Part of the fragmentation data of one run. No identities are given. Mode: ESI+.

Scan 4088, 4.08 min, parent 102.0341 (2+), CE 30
56.965=23 58.505=9 59.061=6 61.007=6 67.510=11 70.013=49 79.018=100 79.520=4 81.521=8 85.029=3 88.023=28 90.526=23 99.532=4 102.034=3

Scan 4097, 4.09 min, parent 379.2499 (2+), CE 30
89.060=100 133.087=51 149.477=20 221.312=20 269.837=21 533.758=20

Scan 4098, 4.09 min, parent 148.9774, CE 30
108.045=26 121.029=100 121.039=29 126.972=64

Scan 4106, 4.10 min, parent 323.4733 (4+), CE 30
140.144=12 142.596=7 143.094=25 145.050=15 171.126=37 171.628=10 184.134=16 193.139=27 193.641=8 202.108=100 203.112=8 227.139=7 245.151=9 258.170=18 284.187=10 284.685=24 285.186=11 302.198=14 312.717=15 334.730=8 345.240=8 485.288=12

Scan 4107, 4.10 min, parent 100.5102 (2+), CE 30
49.395=8 50.808=8 59.061=100 60.045=11 65.324=9 68.072=10 70.013=19 79.018=46 88.023=13 171.477=8

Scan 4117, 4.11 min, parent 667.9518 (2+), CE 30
145.695=34 162.156=35 162.886=37 184.171=100 187.776=33 202.110=74 285.183=49 385.270=69 476.319=63 485.284=35 517.361=65 517.858=40 534.376=39 667.953=59 868.553=45 1103.552=37 1151.733=41 1152.734=51

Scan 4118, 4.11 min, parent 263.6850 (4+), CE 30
123.117=100 143.094=39 157.926=20 183.128=22 193.141=28 202.108=50 243.651=24 302.197=34 456.381=22 470.723=20 563.996=22 586.932=21

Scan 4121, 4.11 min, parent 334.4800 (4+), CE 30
143.095=45 143.597=9 145.051=13 162.076=9 184.133=20 193.139=63 193.641=17 202.108=100 203.112=11 227.140=9 234.178=14 245.151=20 284.188=24 284.683=30 285.185=20 302.197=38 317.880=8 324.218=12 345.240=20 434.781=7 485.288=14 585.374=10

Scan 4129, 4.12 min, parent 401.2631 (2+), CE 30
89.060=100 133.087=53 155.177=23 231.046=18 395.708=19

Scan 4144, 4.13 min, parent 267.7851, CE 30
145.050=38 170.070=31 193.139=100 195.978=28 202.108=87 234.951=30

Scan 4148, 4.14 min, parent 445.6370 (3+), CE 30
193.139=50 202.108=100 215.413=28 241.886=30 284.187=38 285.184=42 333.549=29 334.729=71 476.309=38 485.284=67 576.373=32 585.377=48 1032.016=29

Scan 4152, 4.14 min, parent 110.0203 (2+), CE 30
77.999=41 86.007=4 87.004=100 87.506=6 88.004=8 89.507=23 96.010=3 98.512=32 99.512=6 110.020=8 113.964=24 131.975=12

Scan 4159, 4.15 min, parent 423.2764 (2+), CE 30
89.060=100 124.081=26 133.086=73 148.987=18 177.114=24 192.513=19 216.028=18 312.049=19

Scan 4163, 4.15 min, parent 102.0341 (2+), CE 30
56.965=23 58.505=8 59.061=6 67.510=15 70.013=32 79.018=100 79.520=5 81.521=8 88.023=25 90.526=24 99.531=5 102.034=3

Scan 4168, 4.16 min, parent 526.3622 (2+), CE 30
123.117=62 151.058=46 200.901=54 202.107=100 252.178=53 284.185=52 365.256=55 574.959=55 585.378=50 835.045=56 868.559=58

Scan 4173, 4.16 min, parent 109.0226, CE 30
42.034=21 77.001=4 77.999=41 86.007=9 87.004=100 96.010=4

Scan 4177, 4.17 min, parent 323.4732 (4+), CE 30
143.095=34 171.126=31 200.044=22 202.108=100 297.694=25 780.441=22 930.778=27

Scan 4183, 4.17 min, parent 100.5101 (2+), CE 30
56.965=14 59.061=100 60.045=11 70.013=24 79.018=46 83.086=10 90.526=14 96.002=9 183.886=9

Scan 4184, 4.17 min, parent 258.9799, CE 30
151.584=63 173.483=58 197.289=56 202.108=100

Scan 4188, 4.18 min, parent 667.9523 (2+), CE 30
184.171=79 202.108=100 284.186=57 375.767=80 385.271=59 517.358=92 607.392=43 667.957=59 796.416=37 1151.720=48

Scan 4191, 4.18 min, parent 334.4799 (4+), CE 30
143.095=38 145.050=15 184.134=19 184.170=8 184.635=7 193.139=56 193.641=11 202.108=100 203.111=8 223.488=7 234.179=11 245.150=15 284.184=18 284.684=16 285.185=18 302.197=34 317.881=8 324.217=16 345.242=9 434.784=7 485.287=15 585.378=9

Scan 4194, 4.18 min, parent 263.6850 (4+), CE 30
123.118=100 143.094=39 189.518=29 193.139=71 202.109=79 267.083=36 609.354=37 955.326=38

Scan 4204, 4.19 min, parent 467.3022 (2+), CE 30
102.068=55 116.854=36 133.086=100 613.559=38

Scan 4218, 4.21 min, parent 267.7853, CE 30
143.095=46 193.139=48 202.109=100

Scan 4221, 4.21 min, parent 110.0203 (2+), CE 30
77.999=39 86.007=3 87.004=100 87.506=5 88.004=7 89.507=38 98.512=48 99.014=4 99.512=8 110.020=25 113.964=24 131.975=14 154.991=6

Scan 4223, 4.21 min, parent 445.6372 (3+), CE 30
184.133=32 202.108=100 210.779=27 284.189=33 285.187=53 334.729=68 385.273=39 485.286=51 585.381=44 811.853=34 1035.795=33

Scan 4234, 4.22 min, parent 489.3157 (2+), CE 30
134.045=78 146.094=86 160.075=91 186.116=80 209.083=78 270.611=89 359.132=99 598.851=100 620.186=89 880.357=93 953.416=97

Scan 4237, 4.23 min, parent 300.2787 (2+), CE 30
65.159=13 67.823=15 73.476=13 79.883=12 95.234=13 118.023=16 140.144=100 194.967=12 263.735=28 321.278=20 347.292=14 460.409=62 486.433=18 562.456=14

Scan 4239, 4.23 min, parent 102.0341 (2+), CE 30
49.500=3 56.050=3 56.965=19 58.505=9 59.061=12 60.045=4 61.008=3 67.510=15 70.013=41 79.018=100 79.520=4 81.521=10 85.029=4 88.023=24 90.526=21 99.531=5 102.034=4

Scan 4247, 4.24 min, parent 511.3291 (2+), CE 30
115.603=45 122.824=55 133.087=100 413.797=54

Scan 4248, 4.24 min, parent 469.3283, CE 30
78.109=17 102.092=100 123.117=21 469.326=22

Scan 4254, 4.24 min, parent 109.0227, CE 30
42.034=17 77.999=32 86.007=12 87.004=100 96.010=4

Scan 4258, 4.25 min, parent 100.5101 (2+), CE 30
53.374=7 57.033=6 57.864=7 59.061=100 60.045=7 70.013=13 79.018=32 83.013=7 83.330=7 88.023=11 90.526=11 104.273=6 130.042=8 156.504=7 165.736=6

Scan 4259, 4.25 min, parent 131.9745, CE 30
86.097=100 88.004=14 89.002=4 97.010=4

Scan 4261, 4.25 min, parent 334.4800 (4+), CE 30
143.095=43 143.596=7 145.050=11 184.134=20 184.171=9 193.139=52 193.641=13 202.108=100 203.111=7 227.140=10 234.180=9 245.150=13 284.186=16 284.516=10 284.684=29 285.185=17 302.198=30 303.201=10 324.219=10 345.239=18 485.290=17 585.377=13

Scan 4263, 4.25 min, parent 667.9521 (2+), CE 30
166.160=77 184.171=95 202.108=100 460.766=77 476.320=93 502.100=73 667.951=86 712.872=81

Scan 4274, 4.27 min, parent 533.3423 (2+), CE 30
123.533=77 131.276=75 133.086=100 235.245=69 238.732=64 278.946=69

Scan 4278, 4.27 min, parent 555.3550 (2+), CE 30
121.784=47 133.087=100 323.745=52

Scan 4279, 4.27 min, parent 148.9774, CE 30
84.045=18 108.044=25 121.029=100 126.972=55

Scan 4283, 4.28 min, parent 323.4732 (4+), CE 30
179.007=58 202.109=100 213.044=52 292.986=66 315.714=58 416.359=52 1023.779=57

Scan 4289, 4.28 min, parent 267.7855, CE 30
143.095=55 166.618=30 193.139=37 202.109=100

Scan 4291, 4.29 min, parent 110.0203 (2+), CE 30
77.999=43 86.007=4 87.004=100 87.506=5 88.004=8 89.507=41 90.008=3 98.512=46 99.014=4 99.512=7 110.020=29 113.964=25 131.975=14 154.991=6

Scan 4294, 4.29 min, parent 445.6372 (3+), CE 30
202.109=100 203.451=28 264.673=29 270.657=28 281.411=30 302.202=34 334.728=34 585.374=46 693.504=30

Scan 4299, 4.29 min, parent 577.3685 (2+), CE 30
133.086=100 154.452=54 168.079=50 258.639=57 555.632=51 802.948=52

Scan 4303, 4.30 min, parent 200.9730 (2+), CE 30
114.971=100 300.802=54

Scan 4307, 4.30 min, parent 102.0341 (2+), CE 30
56.965=18 58.505=9 59.061=12 60.045=4 67.510=12 70.013=33 79.018=100 79.520=4 81.521=7 85.029=6 88.023=18 90.526=22

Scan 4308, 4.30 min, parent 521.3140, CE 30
114.128=100 158.812=6 368.894=7 387.294=6

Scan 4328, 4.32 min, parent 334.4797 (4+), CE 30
143.095=48 145.703=25 193.140=58 202.109=100 275.689=26 302.197=31

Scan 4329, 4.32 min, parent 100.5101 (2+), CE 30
56.050=7 58.558=5 59.060=100 60.045=11 72.045=8 79.018=25 83.086=7 172.881=6

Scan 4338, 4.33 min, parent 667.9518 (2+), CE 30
161.958=79 177.490=69 184.171=78 410.312=78 476.316=94 517.360=100 521.189=76

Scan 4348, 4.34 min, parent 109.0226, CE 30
42.034=19 67.054=4 77.001=4 77.999=33 86.007=10 87.004=100 96.009=4

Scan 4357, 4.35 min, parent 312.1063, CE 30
119.138=17 125.079=18 236.817=19 245.299=15 262.858=19 279.740=18 312.106=100

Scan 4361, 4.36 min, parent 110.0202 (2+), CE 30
68.993=3 77.999=43 86.007=3 87.004=100 87.506=6 88.004=8 89.507=51 90.008=4 98.512=56 99.014=4 99.512=8 110.020=43 113.964=25 118.528=4 131.975=16 154.991=9

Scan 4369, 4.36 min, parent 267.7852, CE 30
142.233=35 152.764=33 193.140=100 202.109=51

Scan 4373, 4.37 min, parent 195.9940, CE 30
63.079=14 89.059=13 94.086=13 106.885=11 126.972=12 153.078=61 154.014=17 168.030=100 172.978=16

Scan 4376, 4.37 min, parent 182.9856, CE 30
97.969=4 113.964=63 131.975=28 132.959=4 138.996=3 141.959=12 154.991=31 155.975=9 159.970=12 168.030=100 169.033=10 177.957=6 178.991=4 182.985=10

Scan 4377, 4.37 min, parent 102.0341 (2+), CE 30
56.965=20 58.505=6 59.061=11 60.045=3 61.008=4 67.510=13 70.013=38 76.515=5 79.018=100 79.520=6 81.521=11 85.029=4 88.023=20 90.526=31 99.531=5 102.034=4

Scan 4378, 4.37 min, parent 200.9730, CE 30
62.043=61 114.972=100

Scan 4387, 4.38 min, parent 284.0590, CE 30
89.060=13 116.894=13 243.032=13 261.043=100

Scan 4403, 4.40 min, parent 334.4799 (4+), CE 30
143.095=74 144.499=36 149.484=36 184.136=54 202.109=100 285.857=37 1303.423=39

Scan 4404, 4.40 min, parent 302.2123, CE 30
53.371=4 63.369=4 68.023=6 70.818=5 81.494=5 120.768=5 263.982=7 302.212=100

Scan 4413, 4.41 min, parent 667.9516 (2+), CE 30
184.171=100 202.107=62 335.226=55 372.546=60 375.768=94 385.271=79 709.491=64

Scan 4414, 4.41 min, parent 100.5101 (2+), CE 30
56.965=12 58.995=9 59.061=100 60.045=18 70.013=12 72.045=9 77.193=8 79.018=47 137.826=11 190.755=9

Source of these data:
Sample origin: Chryseobacterium timonianum
Instrument: Thermo Orbitrap Exploris 120
Material: sterilized milk culture
Strain: isolate C5
Method: positive ion mode
Group: psychrophile
Treatment: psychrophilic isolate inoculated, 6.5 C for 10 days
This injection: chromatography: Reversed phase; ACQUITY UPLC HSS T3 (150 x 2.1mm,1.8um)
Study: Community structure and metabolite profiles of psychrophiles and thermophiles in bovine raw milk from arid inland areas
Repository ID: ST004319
